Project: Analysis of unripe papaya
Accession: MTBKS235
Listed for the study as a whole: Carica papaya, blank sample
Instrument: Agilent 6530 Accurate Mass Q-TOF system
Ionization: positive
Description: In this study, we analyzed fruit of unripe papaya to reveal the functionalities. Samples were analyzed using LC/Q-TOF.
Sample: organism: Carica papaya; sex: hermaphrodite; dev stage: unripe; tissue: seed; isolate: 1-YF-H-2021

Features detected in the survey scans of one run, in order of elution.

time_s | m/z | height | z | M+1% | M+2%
48 | 255.940 | 1.6e3 | - | - | -
48 | 129.021 | 1.2e3 | - | - | -
48 | 130.965 | 2.0e3 | - | - | -
50 | 103.955 | 1.5e3 | - | - | -
50 | 158.002 | 2.6e3 | - | - | -
51 | 182.978 | 2.2e3 | - | - | -
53 | 255.939 | 1.6e3 | - | - | -
53 | 154.967 | 1.3e3 | - | - | -
54 | 158.000 | 2.4e3 | - | - | -
55 | 139.963 | 1.4e3 | - | - | -
57 | 214.912 | 1.2e3 | - | - | -
59 | 223.988 | 2.0e3 | - | - | -
60 | 182.979 | 2.0e3 | - | - | -
60 | 198.941 | 1.4e3 | - | - | -
61 | 143.001 | 2.6e3 | - | - | -
61 | 182.973 | 1.6e3 | - | - | -
61 | 153.033 | 1.3e3 | - | - | -
62 | 223.986 | 1.7e3 | - | - | -
64 | 128.951 | 1.7e3 | - | - | -
65 | 128.024 | 1.4e3 | - | - | -
66 | 182.975 | 1.8e3 | - | - | -
67 | 96.961 | 1.7e3 | - | - | -
68 | 140.955 | 1.2e3 | - | - | -
70 | 153.032 | 1.3e3 | - | - | -
72 | 182.979 | 2.1e3 | - | - | -
72 | 182.973 | 1.6e3 | - | - | -
72 | 152.036 | 1.4e3 | - | - | -
73 | 128.024 | 1.2e3 | - | - | -
74 | 140.953 | 1.6e3 | - | - | -
75 | 153.949 | 1.2e3 | - | - | -
77 | 130.965 | 2.4e3 | - | - | -
78 | 255.941 | 1.3e3 | - | - | -
79 | 175.976 | 1.3e3 | - | - | -
80 | 153.032 | 1.2e3 | - | - | -
81 | 158.002 | 3.0e3 | - | - | -
81 | 128.026 | 1.6e3 | - | - | -
82 | 182.977 | 2.1e3 | - | - | -
83 | 223.985 | 1.6e3 | - | - | -
84 | 223.988 | 1.6e3 | - | - | -
88 | 175.976 | 1.3e3 | - | - | -
89 | 140.955 | 1.9e3 | - | - | -
89 | 129.020 | 1.2e3 | - | - | -
90 | 128.024 | 1.4e3 | - | - | -
90 | 128.952 | 1.7e3 | - | - | -
91 | 140.953 | 2.3e3 | - | - | -
93 | 129.138 | 1.4e3 | - | - | -
93 | 470.267 | 1.4e3 | - | - | -
94 | 309.220 | 1.7e3 | - | - | -
94 | 186.958 | 1.3e3 | - | - | -
96 | 441.970 | 1.9e3 | - | - | -
96 | 413.212 | 1.6e3 | - | - | -
96 | 160.993 | 1.2e3 | - | - | -
96 | 326.986 | 1.7e3 | - | - | -
96 | 415.878 | 1.2e3 | - | - | -
96 | 88.950 | 1.3e3 | - | - | -
97 | 413.912 | 2.0e3 | - | - | -
97 | 611.884 | 1.9e3 | - | - | -
97 | 186.958 | 3.0e3 | - | - | -
97 | 339.959 | 2.4e3 | - | - | -
97 | 500.906 | 1.6e3 | - | - | -
97 | 252.163 | 1.5e3 | - | - | -
97 | 299.937 | 1.3e3 | - | - | -
97 | 698.860 | 1.3e3 | - | - | -
97 | 271.946 | 2.9e3 | - | - | -
97 | 313.923 | 2.6e3 | - | - | -
97 | 442.881 | 1.9e3 | - | - | -
97 | 450.900 | 1.9e3 | - | - | -
97 | 496.906 | 4.0e3 | - | - | -
97 | 336.921 | 3.3e3 | - | - | -
97 | 328.896 | 2.1e3 | - | - | -
97 | 427.923 | 2.0e3 | - | - | -
97 | 309.972 | 2.0e3 | - | - | -
97 | 542.878 | 2.0e3 | - | - | -
97 | 643.874 | 1.9e3 | - | - | -
97 | 655.861 | 1.8e3 | - | - | -
97 | 613.882 | 1.7e3 | - | - | -
98 | 167.012 | 2.7e3 | - | - | -
98 | 414.895 | 2.3e3 | - | - | -
98 | 130.023 | 2.3e3 | - | - | -
98 | 598.871 | 1.4e3 | - | - | -
98 | 108.962 | 3.7e3 | - | - | -
98 | 270.026 | 3.4e3 | - | - | -
98 | 222.940 | 2.9e3 | - | - | -
98 | 583.890 | 2.9e3 | 2 | 40 | -
98 | 656.858 | 2.5e3 | 1 | 49 | -
98 | 353.942 | 2.3e3 | - | - | -
98 | 612.882 | 2.2e3 | - | - | -
98 | 527.896 | 2.1e3 | - | - | -
98 | 452.900 | 1.7e3 | - | - | -
98 | 415.883 | 1.6e3 | - | - | -
98 | 356.973 | 1.5e3 | - | - | -
98 | 626.868 | 1.5e3 | - | - | -
98 | 327.986 | 1.2e3 | - | - | -
98 | 386.923 | 4.0e3 | - | - | -
98 | 524.899 | 3.3e3 | - | - | -
98 | 428.903 | 3.0e3 | - | - | -
98 | 354.972 | 2.8e3 | - | - | -
98 | 470.910 | 2.6e3 | 1 | 47 | 45
98 | 284.926 | 2.5e3 | - | - | -
98 | 300.044 | 2.3e3 | - | - | -
98 | 139.972 | 2.0e3 | - | - | -
98 | 528.889 | 1.8e3 | - | - | -
98 | 230.890 | 1.6e3 | - | - | -
98 | 286.922 | 1.4e3 | - | - | -
98 | 86.993 | 1.3e3 | - | - | -
98 | 118.517 | 1.3e3 | - | - | -
98 | 600.868 | 1.2e3 | - | - | -
98 | 444.963 | 1.2e3 | - | - | -
98 | 69.984 | 3.9e3 | - | - | -
98 | 411.923 | 3.8e3 | - | - | -
98 | 526.900 | 3.8e3 | - | - | -
98 | 244.002 | 3.7e3 | - | - | -
98 | 497.909 | 3.3e3 | - | - | -
98 | 314.918 | 2.9e3 | - | - | -
98 | 540.880 | 2.8e3 | - | - | -
98 | 339.963 | 2.5e3 | - | - | -
98 | 582.888 | 2.4e3 | - | - | -
98 | 301.044 | 2.4e3 | - | - | -
98 | 654.857 | 2.2e3 | - | - | -
98 | 468.912 | 2.1e3 | - | - | -
98 | 514.883 | 2.0e3 | - | - | -
98 | 115.019 | 2.0e3 | - | - | -
98 | 452.909 | 1.6e3 | - | - | -
98 | 628.865 | 1.5e3 | 1 | 52 | -
98 | 556.882 | 1.5e3 | - | - | -
98 | 311.969 | 1.4e3 | - | - | -
99 | 413.211 | 2.5e3 | - | - | -
99 | 326.988 | 2.3e3 | - | - | -
99 | 216.910 | 2.2e3 | - | - | -
99 | 614.880 | 1.2e3 | - | - | -
99 | 156.050 | 3.6e3 | - | - | -
99 | 257.936 | 3.2e3 | - | - | -
99 | 399.905 | 3.2e3 | - | - | -
99 | 525.900 | 2.7e3 | - | - | -
99 | 512.884 | 2.5e3 | - | - | -
99 | 499.902 | 2.2e3 | - | - | -
99 | 610.882 | 1.9e3 | - | - | -
99 | 370.955 | 1.8e3 | - | - | -
99 | 129.979 | 1.6e3 | - | - | -
99 | 416.879 | 1.5e3 | - | - | -
99 | 586.884 | 1.3e3 | 1 | 59 | -
99 | 387.925 | 1.3e3 | - | - | -
99 | 456.932 | 1.2e3 | - | - | -
99 | 297.944 | 3.9e3 | - | - | -
99 | 441.966 | 3.3e3 | - | - | -
99 | 268.014 | 3.2e3 | - | - | -
99 | 263.932 | 3.1e3 | - | - | -
99 | 201.041 | 1.9e3 | - | - | -
99 | 541.881 | 1.7e3 | - | - | -
99 | 500.899 | 1.7e3 | - | - | -
99 | 254.938 | 1.5e3 | - | - | -
99 | 627.867 | 1.4e3 | - | - | -
99 | 84.035 | 1.4e3 | - | - | -
99 | 310.972 | 1.3e3 | - | - | -
99 | 311.972 | 1.2e3 | - | - | -
99 | 300.905 | 2.6e3 | - | - | -
99 | 229.002 | 2.4e3 | - | - | -
99 | 528.884 | 1.9e3 | - | - | -
99 | 585.885 | 1.6e3 | - | - | -
99 | 154.966 | 1.5e3 | - | - | -
99 | 657.858 | 1.4e3 | - | - | -
99 | 451.903 | 1.4e3 | - | - | -
99 | 286.926 | 1.2e3 | - | - | -
100 | 257.977 | 2.4e3 | - | - | -
100 | 215.912 | 1.6e3 | - | - | -
100 | 471.909 | 1.3e3 | - | - | -
100 | 140.967 | 2.5e3 | - | - | -
100 | 469.919 | 1.5e3 | - | - | -
100 | 299.937 | 1.4e3 | - | - | -
100 | 274.951 | 1.2e3 | - | - | -
100 | 140.912 | 1.2e3 | - | - | -
100 | 234.179 | 2.3e3 | - | - | -
100 | 99.969 | 1.8e3 | - | - | -
100 | 258.983 | 1.4e3 | - | - | -
100 | 143.959 | 2.1e3 | - | - | -
100 | 188.177 | 1.5e3 | - | - | -
101 | 267.931 | 1.3e3 | - | - | -
101 | 413.911 | 1.5e3 | - | - | -
101 | 267.926 | 1.3e3 | - | - | -
101 | 328.900 | 1.2e3 | - | - | -
101 | 293.181 | 1.5e3 | - | - | -
102 | 149.952 | 2.8e3 | - | - | -
102 | 113.008 | 1.6e3 | - | - | -
102 | 145.143 | 1.9e3 | - | - | -
102 | 234.173 | 1.7e3 | - | - | -
103 | 140.957 | 2.3e3 | - | - | -
103 | 151.950 | 2.0e3 | - | - | -
103 | 218.148 | 1.2e3 | - | - | -
103 | 158.001 | 2.1e3 | - | - | -
103 | 291.157 | 1.6e3 | - | - | -
103 | 129.100 | 1.5e3 | - | - | -
103 | 283.053 | 1.2e3 | - | - | -
104 | 257.195 | 2.3e3 | - | - | -
104 | 169.091 | 1.7e3 | - | - | -
104 | 142.959 | 1.3e3 | - | - | -
104 | 123.593 | 1.7e3 | - | - | -
104 | 350.225 | 1.3e3 | - | - | -
104 | 170.088 | 2.2e3 | - | - | -
104 | 84.081 | 1.6e3 | - | - | -
104 | 262.146 | 1.5e3 | - | - | -
